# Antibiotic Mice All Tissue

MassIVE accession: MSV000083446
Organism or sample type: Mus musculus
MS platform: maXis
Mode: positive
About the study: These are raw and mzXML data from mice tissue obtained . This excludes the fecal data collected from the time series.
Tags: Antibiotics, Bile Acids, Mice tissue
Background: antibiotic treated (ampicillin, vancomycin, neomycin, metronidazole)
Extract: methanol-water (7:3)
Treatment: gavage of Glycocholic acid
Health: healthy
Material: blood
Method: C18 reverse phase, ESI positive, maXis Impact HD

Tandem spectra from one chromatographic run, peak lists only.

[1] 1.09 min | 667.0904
[623.0258,17], [622.0292,100], [477.9911,11], [389.7711,6], [165.1110,5]

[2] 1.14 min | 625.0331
[623.0297,26], [622.0279,100], [558.0140,4], [540.0081,14], [477.9887,7], [475.9927,3], [455.9849,4], [413.9753,2], [393.9710,3], [331.9525,2]

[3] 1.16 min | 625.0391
[623.0319,26], [622.0281,100], [558.0173,4], [541.0089,3], [540.0051,12], [477.9910,7], [475.9940,3], [455.9842,3], [393.9702,4]

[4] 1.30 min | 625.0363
[623.0334,28], [622.0300,100], [558.0184,4], [541.0117,3], [540.0070,16], [477.9862,5], [475.9973,3], [455.9862,3], [393.9741,3], [331.9531,2]

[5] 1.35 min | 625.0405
[623.0307,29], [622.0291,100], [558.0165,6], [541.0117,3], [540.0085,13], [477.9890,6], [475.9942,3], [455.9888,3], [393.9712,3], [331.9540,2]

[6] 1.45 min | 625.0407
[623.0320,29], [622.0284,100], [558.0164,3], [541.0095,3], [540.0045,14], [477.9875,5], [475.9964,3], [455.9893,3], [413.9746,2], [393.9709,3]

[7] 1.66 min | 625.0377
[623.0328,27], [622.0297,100], [558.0169,5], [541.0128,3], [540.0062,14], [477.9859,7], [475.9918,3], [455.9856,3], [393.9696,4], [331.9494,2]

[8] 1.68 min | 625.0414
[623.0324,30], [622.0284,100], [558.0163,4], [541.0093,3], [540.0049,15], [477.9882,6], [475.9954,3], [455.9880,4], [413.9792,3], [393.9707,4]

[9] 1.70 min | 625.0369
[623.0305,28], [622.0285,100], [558.0211,5], [541.0065,4], [540.0038,14], [477.9901,5], [475.9966,4], [455.9866,4], [415.9758,3], [393.9696,3]

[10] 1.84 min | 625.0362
[623.0320,30], [622.0287,100], [558.0201,4], [541.0109,3], [540.0059,14], [477.9893,6], [475.9938,4], [455.9883,3], [393.9723,3], [331.9549,2]

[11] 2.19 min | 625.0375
[623.0312,26], [622.0281,100], [558.0167,5], [541.0072,3], [540.0058,12], [477.9906,7], [475.9939,3], [455.9922,3], [413.9754,2], [393.9691,4]

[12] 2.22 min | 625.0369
[623.0339,25], [622.0290,100], [558.0190,4], [541.0062,2], [540.0057,15], [477.9893,6], [475.9935,4], [455.9874,2], [413.9748,3], [393.9689,4]

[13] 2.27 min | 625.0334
[623.0322,23], [622.0281,100], [558.0161,5], [541.0081,3], [540.0064,13], [477.9883,6], [475.9987,3], [455.9880,3], [413.9760,2], [393.9720,3]

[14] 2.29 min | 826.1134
[623.0320,4], [622.0299,100], [331.0777,5], [227.0734,6], [205.0938,24], [188.0708,29], [117.0583,6]

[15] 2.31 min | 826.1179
[623.0187,21], [622.9583,3], [622.0260,100], [564.9625,3], [424.9496,3], [418.0334,3], [205.0994,31], [189.0684,8], [188.0706,68], [144.0783,3]

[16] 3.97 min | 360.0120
[283.1077,31], [273.1234,100], [255.1125,38], [241.0982,29], [227.1194,26], [213.1017,53], [212.0934,28], [200.0914,44], [199.1225,35], [199.0823,20]

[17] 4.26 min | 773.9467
[516.2986,9], [499.2906,7], [498.2880,23], [482.2803,10], [481.2800,29], [480.2771,100], [463.2704,5], [462.2664,20], [337.2525,3], [126.0216,4]

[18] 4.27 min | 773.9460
[516.2985,7], [499.2916,7], [498.2874,23], [482.2794,8], [481.2795,28], [480.2772,100], [463.2695,7], [462.2668,22], [337.2514,3], [126.0226,5]

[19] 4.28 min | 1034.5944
[1031.5931,6], [516.2993,8], [499.2894,8], [498.2882,24], [482.2798,10], [481.2802,32], [480.2769,100], [463.2689,6], [462.2659,22], [126.0212,4]

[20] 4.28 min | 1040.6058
[1033.5923,29], [1032.5941,54], [1031.6002,100], [538.2813,21], [516.2989,54], [499.2962,26], [498.2847,43], [482.2790,15], [481.2764,35], [480.2766,88]

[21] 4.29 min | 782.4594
[538.2827,14], [533.3218,8], [517.2964,7], [516.2989,18], [499.2875,9], [498.2871,29], [482.2794,7], [481.2790,30], [480.2777,100], [462.2617,17]

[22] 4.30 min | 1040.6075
[1033.6379,15], [1033.5898,17], [1032.5945,66], [1031.5930,100], [538.2834,29], [533.3251,15], [516.2997,50], [498.2892,29], [481.2787,32], [480.2729,79]

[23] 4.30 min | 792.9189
[539.2783,11], [538.2742,13], [499.2957,12], [498.2918,19], [482.2755,14], [481.2773,23], [480.2749,100], [462.2664,37], [337.2516,8], [126.0210,10]

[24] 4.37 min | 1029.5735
[516.2915,14], [515.2956,9], [514.2756,18], [498.2793,41], [497.2761,26], [496.2719,100], [480.2795,77], [478.2643,11], [462.2691,20], [460.2492,10]

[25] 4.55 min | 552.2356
[552.2354,100], [537.2855,7], [532.2579,6], [518.2587,8], [461.2597,7], [411.2563,16], [205.0986,7], [195.0096,7], [184.0756,11], [148.0022,10]

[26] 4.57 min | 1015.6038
[517.3029,11], [516.3024,32], [499.2967,20], [498.2921,71], [481.2872,21], [480.2811,77], [464.2768,16], [463.2745,28], [462.2709,100], [337.2542,10]

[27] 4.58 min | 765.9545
[517.2979,7], [516.3033,39], [499.2943,15], [498.2928,80], [482.2873,8], [481.2875,26], [480.2838,63], [464.2814,18], [463.2751,42], [462.2715,100]

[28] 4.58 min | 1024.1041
[1016.6062,47], [1015.6054,33], [517.3000,26], [516.3051,100], [500.2961,12], [499.2982,22], [498.2901,88], [481.2813,16], [480.2785,46], [462.2715,23]

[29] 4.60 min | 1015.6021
[517.3036,7], [516.3038,26], [499.2985,17], [498.2893,43], [481.2824,16], [480.2814,52], [463.2787,24], [462.2675,100], [338.2505,7], [337.2516,13]

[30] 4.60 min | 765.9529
[516.2997,22], [499.2937,15], [498.2915,53], [482.2844,8], [481.2808,18], [480.2777,58], [464.2767,8], [463.2762,21], [462.2690,100], [337.2458,11]

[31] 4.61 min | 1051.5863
[1033.6017,30], [1032.6055,58], [1031.6033,100], [538.2798,10], [534.3431,15], [533.3288,53], [517.3021,25], [516.3045,55], [498.2899,36], [480.2764,22]

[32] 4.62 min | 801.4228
[538.2750,19], [533.3367,15], [516.2984,38], [499.3005,14], [498.2886,56], [481.2824,15], [480.2756,76], [463.2711,21], [462.2687,100], [337.2518,15]

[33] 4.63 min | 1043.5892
[1033.6023,12], [1032.6008,40], [1031.5917,100], [538.2766,12], [534.3218,20], [533.3255,30], [516.2958,53], [498.2980,37], [480.2926,12], [462.2703,19]

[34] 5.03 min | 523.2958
[505.2774,4], [504.2827,10], [487.2767,13], [486.2651,28], [362.2645,5], [361.2503,7], [177.1311,4], [149.9984,11], [148.0046,100], [104.1119,9]

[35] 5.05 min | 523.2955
[504.2840,8], [502.2521,10], [488.2890,11], [487.2938,13], [486.2780,36], [485.2627,6], [329.8940,7], [329.1614,6], [201.1765,6], [148.0078,100]

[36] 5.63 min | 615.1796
[615.1782,100], [557.1825,12], [556.1910,7], [556.1633,5], [467.1443,4], [227.1019,5], [159.1127,5], [131.0420,5], [97.9936,5]

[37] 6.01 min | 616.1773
[616.1760,100], [614.1811,7], [558.1554,14], [557.1692,42], [557.1120,8], [498.1553,7], [267.0640,4], [227.0608,5], [205.0349,4], [185.0973,6]

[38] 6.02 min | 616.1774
[616.1754,100], [614.1765,15], [558.1711,17], [557.1602,47], [555.1811,7], [311.2696,3], [225.1227,3], [221.0896,3], [136.9915,3], [107.0823,3]

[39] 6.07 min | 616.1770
[616.1786,100], [614.1882,9], [558.1699,19], [557.1644,54], [557.0471,2], [555.1656,4], [543.1472,2], [499.1451,3], [498.1516,2], [336.0799,2]

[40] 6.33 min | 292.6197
[229.9785,18], [228.9778,67], [192.9603,23], [190.9634,76], [172.9533,100], [154.9415,67], [136.9313,46], [121.0605,20], [107.0519,19], [88.0369,23]

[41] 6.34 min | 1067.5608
[547.2921,35], [546.2828,80], [522.2858,59], [521.3442,30], [520.3383,67], [504.2647,22], [361.2739,42], [337.2717,36], [184.0731,100], [106.0483,22]

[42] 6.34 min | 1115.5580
[571.2919,26], [570.2814,100], [569.2713,37], [568.2668,80], [547.2874,24], [546.2823,78], [528.2770,16], [385.2760,43], [361.2715,28], [106.0496,18]

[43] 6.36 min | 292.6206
[246.9932,53], [228.9806,81], [210.9627,41], [190.9668,100], [172.9539,60], [161.1342,39], [154.9448,60], [136.9300,98], [95.0492,39], [91.0572,46]

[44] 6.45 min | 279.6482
[228.9801,24], [198.9702,16], [190.9596,20], [185.0751,17], [184.0719,100], [172.9489,16], [136.9353,14], [124.9995,23], [112.9925,15], [104.1049,44]

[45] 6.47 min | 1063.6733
[1063.6764,28], [546.3484,6], [545.3484,29], [544.3422,87], [542.3255,16], [522.3469,5], [521.3456,28], [520.3426,100], [184.0731,14], [104.1073,18]

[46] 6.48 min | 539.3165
[502.3411,8], [502.2578,5], [484.2598,6], [483.2487,100], [483.1806,6], [458.1873,4], [337.2713,7], [184.0720,20], [146.9810,6], [104.1068,58]

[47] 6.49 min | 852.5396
[544.3245,9], [543.3228,29], [542.3250,100], [484.2471,10], [483.2469,28], [361.2769,4], [256.1400,4], [184.0745,18], [129.0978,5], [104.1086,28]

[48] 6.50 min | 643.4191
[340.2911,28], [339.2900,100], [334.2050,12], [333.2050,64], [206.1051,12], [184.0761,19], [173.0774,9], [140.0716,8], [104.1092,8], [86.0635,10]

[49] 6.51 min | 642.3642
[340.2932,19], [339.2918,100], [333.2068,14], [324.0826,6], [188.0928,19], [184.0734,10], [170.0827,26], [152.0697,15], [151.0765,6], [140.0710,10]

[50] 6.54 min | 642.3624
[339.2904,12], [334.2122,14], [333.2033,100], [294.2196,9], [293.2119,12], [220.0353,4], [206.1007,3], [188.0863,4], [173.0782,3], [152.0706,5]

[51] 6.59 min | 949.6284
[518.3152,6], [497.3392,25], [496.3391,63], [372.1713,4], [258.1101,4], [186.0841,4], [185.0745,14], [184.0735,100], [110.0702,5], [86.0961,4]

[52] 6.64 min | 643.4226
[604.1519,5], [540.3049,5], [361.2721,5], [334.2122,20], [333.2074,100], [252.2686,6], [188.0693,5], [184.0741,17], [143.1219,5], [109.0987,5]

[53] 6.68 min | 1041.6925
[1041.6969,34], [548.3633,6], [547.3605,31], [546.3602,91], [518.3247,8], [498.3514,5], [497.3442,24], [496.3427,100], [184.0734,18], [104.1071,15]

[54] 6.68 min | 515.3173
[478.3333,16], [478.2618,5], [460.2556,5], [459.2502,71], [313.2760,18], [240.0955,4], [146.9800,5], [105.1105,4], [104.1078,100], [86.0980,6]

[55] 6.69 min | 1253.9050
[1253.9186,64], [993.6893,8], [992.6843,33], [991.6832,28], [760.6021,6], [759.5792,14], [758.5737,38], [497.3450,31], [496.3455,100], [184.0744,32]

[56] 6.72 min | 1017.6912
[1017.6911,15], [523.3698,11], [522.3567,33], [520.3343,8], [519.3281,11], [518.3243,20], [497.3398,36], [496.3424,100], [184.0746,57], [104.1067,15]

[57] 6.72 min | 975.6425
[847.9409,5], [498.3402,9], [497.3470,26], [496.3401,100], [496.2839,7], [478.3230,7], [460.2469,6], [184.0748,18], [120.0846,7], [104.1053,9]

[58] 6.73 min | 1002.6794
[544.3300,6], [524.3611,12], [523.3621,30], [522.3609,69], [522.2730,5], [520.3395,7], [518.3295,8], [496.3359,6], [185.0788,6], [184.0750,100]

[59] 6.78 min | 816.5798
[816.5771,7], [519.3282,10], [518.3296,25], [459.2435,6], [186.0794,4], [185.0731,6], [184.0748,100], [130.1115,3], [104.1084,8], [102.0614,4]

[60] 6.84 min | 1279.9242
[1279.9329,64], [861.6594,6], [760.6090,6], [759.5712,16], [758.5803,49], [544.3373,8], [523.3617,19], [522.3594,100], [184.0747,53], [104.1094,12]
